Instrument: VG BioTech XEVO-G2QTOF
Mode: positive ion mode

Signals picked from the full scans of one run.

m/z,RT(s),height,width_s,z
169.977,323,3.7e2,2,-
151.075,323,3.1e2,1,-
471.275,324,3.6e2,2,-
590.293,324,2.9e2,1,-
558.287,324,5.0e2,1,1
585.223,324,3.6e2,1,-
590.276,324,3.4e2,2,-
567.223,324,2.9e2,1,-
785.403,324,3.5e2,1,-
739.344,324,3.1e2,1,-
127.037,324,3.0e2,1,-
806.351,325,3.9e2,1,-
558.301,325,3.6e2,1,-
155.106,325,4.3e2,1,-
784.431,325,6.2e2,1,-
405.280,325,4.9e2,1,-
424.291,325,6.0e2,3,1
558.291,325,3.7e2,1,-
130.966,325,3.1e2,2,-
769.392,325,3.7e2,1,-
610.304,325,3.0e2,2,-
501.320,326,4.5e2,2,-
805.310,326,3.9e2,1,-
558.282,326,2.7e2,1,-
442.316,326,6.2e2,1,-
424.298,326,5.1e2,3,-
443.305,326,2.8e2,2,-
767.403,326,5.9e2,1,-
128.951,326,3.2e2,3,-
737.338,327,4.3e2,1,-
153.127,327,2.8e2,1,-
768.384,327,4.2e2,1,-
737.319,327,3.4e2,1,-
487.189,327,5.2e2,2,-
110.019,327,4.6e2,3,-
466.263,327,5.7e2,3,-
405.271,327,3.1e2,1,1
186.956,328,3.7e2,1,-
169.977,328,5.4e2,3,-
128.948,328,3.0e2,1,-
